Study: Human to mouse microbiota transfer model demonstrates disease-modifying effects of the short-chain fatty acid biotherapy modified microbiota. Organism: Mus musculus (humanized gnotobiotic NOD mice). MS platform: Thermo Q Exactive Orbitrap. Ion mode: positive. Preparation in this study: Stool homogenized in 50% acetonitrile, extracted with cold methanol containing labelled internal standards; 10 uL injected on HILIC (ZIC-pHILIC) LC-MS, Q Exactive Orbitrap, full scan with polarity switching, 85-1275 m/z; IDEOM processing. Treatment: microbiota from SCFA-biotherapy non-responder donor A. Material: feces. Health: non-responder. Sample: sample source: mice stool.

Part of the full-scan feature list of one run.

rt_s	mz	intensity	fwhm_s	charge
193	680.476	8.4e6	15	1
194	490.427	1.3e7	16	1
194	569.478	5.8e6	29	1
197	429.373	1.1e7	27	1
200	445.369	8.2e6	28	1
200	463.379	7.0e6	29	1
201	427.358	6.7e6	31	1
203	420.314	1.8e7	31	1
203	734.576	6.8e6	19	1
204	372.311	1.2e8	36	-
204	355.285	4.4e7	28	1
204	374.328	1.3e7	24	1
204	357.301	6.0e6	24	1
204	377.267	6.6e6	23	-
207	370.296	4.9e7	40	1
207	373.315	3.0e7	28	-
207	263.237	1.4e7	36	-
207	337.274	1.0e7	28	1
207	304.249	5.3e6	59	-
208	296.231	7.8e6	23	-
208	299.260	7.7e6	28	-
210	314.269	1.2e7	20	1
211	295.227	3.9e7	25	-
211	279.160	2.3e7	71	1
211	316.285	8.0e6	20	1
211	312.254	6.0e6	16	1
211	324.290	5.2e6	70	-
212	282.280	9.9e6	77	-
212	281.249	7.8e6	17	-
213	279.232	4.7e7	31	1
213	353.269	3.5e7	55	-
213	277.217	2.2e7	21	1
213	388.307	6.0e6	55	-
213	597.329	5.8e6	25	1
213	488.276	3.5e7	23	1
213	351.253	8.6e6	55	-
213	545.335	5.9e6	23	-
214	393.286	1.4e7	58	-
214	293.212	9.8e6	29	-
215	354.273	8.2e6	54	-
216	261.222	5.7e6	35	-
217	330.265	1.5e7	21	1
217	149.024	1.1e7	71	-
217	432.239	1.0e7	55	-
218	297.243	5.5e7	29	1
220	315.254	6.9e7	16	1
220	313.238	6.8e6	49	1
221	490.292	3.1e7	22	-
221	332.280	1.6e7	17	1
223	491.296	1.0e7	22	-
224	585.293	8.4e6	53	1
236	224.186	2.3e7	23	1
237	207.160	4.6e7	22	1
242	524.372	7.8e6	56	-
243	288.290	6.7e6	52	-
245	348.275	1.0e7	18	1
245	533.296	7.7e6	29	-
245	520.335	6.8e6	45	-
246	454.294	1.8e7	46	-
249	333.264	7.0e6	17	-
250	496.341	1.9e7	50	-
251	422.311	8.4e6	19	-
255	597.366	2.3e7	32	1
255	497.345	5.2e6	51	-
257	595.350	2.3e7	33	1
261	441.373	1.0e7	70	-
263	593.334	6.9e6	33	-
266	245.186	8.7e6	14	1
267	624.448	7.4e6	41	-
268	456.333	1.1e7	24	-
269	440.278	2.4e7	41	1
273	428.265	5.7e6	57	-
277	306.134	5.8e6	19	-
278	401.208	1.6e7	9	1
281	468.308	1.4e7	5	1
281	452.313	6.6e6	7	1
281	621.314	5.6e6	35	1
282	362.254	1.1e7	7	1
282	460.292	1.0e7	5	1
282	518.350	5.7e6	33	1
282	309.207	5.3e6	14	1
282	541.267	5.2e6	7	1
282	639.325	5.1e6	6	-
284	549.293	8.2e6	6	1
290	374.328	5.2e6	14	-
292	441.374	1.0e7	12	1
292	624.448	7.1e6	14	1
297	426.322	3.1e7	14	1
299	362.254	1.0e7	10	-
299	549.294	8.3e6	8	1
299	460.291	7.2e6	10	-
299	541.267	6.6e6	8	1
299	639.325	5.6e6	9	1
300	556.299	1.1e7	9	1
301	351.156	5.9e6	13	-
302	373.234	9.9e6	14	-
304	231.171	8.1e6	32	1
314	306.149	1.3e7	46	-
314	349.152	1.1e7	47	1
314	506.280	5.1e6	34	-
317	306.134	6.0e6	44	-
318	624.448	9.6e6	63	1
318	253.071	8.7e6	73	-
321	401.208	2.8e7	52	1
323	297.144	6.8e6	60	1
324	184.061	5.4e6	42	-
328	380.134	6.3e6	67	1
330	238.071	6.7e6	46	-
331	211.133	6.1e6	66	-
336	457.368	6.6e6	65	-
346	441.373	1.5e7	66	-
347	127.039	5.1e6	77	-
348	309.087	9.4e6	33	-
348	203.140	5.9e6	59	1
350	224.103	5.3e6	65	-
353	417.203	1.0e7	60	-
353	114.092	7.2e6	58	-
353	272.113	6.9e6	64	-
354	212.095	1.2e7	83	-
358	257.081	7.2e6	49	-
358	382.149	5.8e6	97	-
358	312.108	5.4e6	62	-
362	271.061	7.0e7	53	1
368	255.066	1.5e7	68	1
368	281.092	5.2e6	49	-
372	271.082	1.6e8	66	1
372	288.108	4.4e7	66	1
373	219.087	5.7e6	61	-
377	227.103	5.8e6	68	1
381	293.064	2.8e7	84	-
382	101.079	1.3e7	82	1
383	100.076	2.2e8	86	1
383	199.145	1.0e7	39	1
427	123.056	1.1e7	81	-
450	340.260	1.7e7	20	2
453	426.322	1.9e7	5	1
455	453.345	1.3e8	7	1
455	227.176	3.8e7	7	1
455	470.371	2.8e7	7	1
455	309.087	1.8e7	10	1
455	496.341	8.9e6	6	1
455	281.092	7.4e6	6	-
455	387.250	6.4e6	8	-
456	679.512	6.8e7	7	1
456	696.539	9.6e6	7	1
456	475.327	9.1e6	6	1
458	271.082	1.7e8	10	1
458	288.108	4.6e7	10	1
458	401.208	2.1e7	6	1
458	440.278	1.9e7	5	1
458	236.092	1.3e7	5	1
458	454.296	1.1e7	6	1
458	380.134	7.0e6	9	1
458	326.159	6.3e6	6	-
458	322.143	6.0e6	5	-
458	352.138	5.9e6	6	-
459	160.097	2.6e8	5	1
459	417.203	8.1e7	10	1
459	303.135	3.8e7	6	1
459	344.280	3.5e7	6	1
459	123.056	2.9e7	4	-
459	142.087	2.3e7	5	1
459	382.150	1.6e7	6	1
459	260.129	1.3e7	5	-
459	342.155	1.1e7	25	1
459	312.108	9.5e6	7	-
459	312.144	9.1e6	6	-
459	297.181	8.9e6	5	-
459	281.150	6.1e6	14	-
459	326.270	6.0e6	5	-
459	127.039	6.0e6	7	-
459	310.128	6.0e6	11	-
459	206.118	5.8e6	5	-
459	184.097	5.3e6	23	-
459	294.098	5.1e6	8	-
460	349.153	1.1e7	7	1
460	306.149	8.9e6	8	1
460	226.108	8.1e6	24	-
460	246.171	7.9e6	7	-
460	468.308	7.8e6	5	1
460	324.143	6.7e6	12	-
460	283.166	5.8e6	6	-
460	541.267	5.7e6	5	1
461	203.140	1.8e7	8	1
462	212.104	1.0e7	44	-
462	334.165	9.2e6	5	-
462	218.093	7.8e6	8	1
462	211.134	5.7e6	5	-
463	273.098	1.9e7	11	-
464	308.173	5.3e6	10	-
464	233.150	5.2e6	15	-
464	506.280	1.4e7	10	1
464	255.146	1.4e7	9	1
464	200.093	9.9e6	12	1
464	229.155	7.3e6	26	-
464	174.150	5.9e6	12	-
465	222.088	2.8e7	11	1
465	238.119	7.2e6	9	1
465	408.312	6.1e6	10	1
466	116.071	4.0e7	9	1
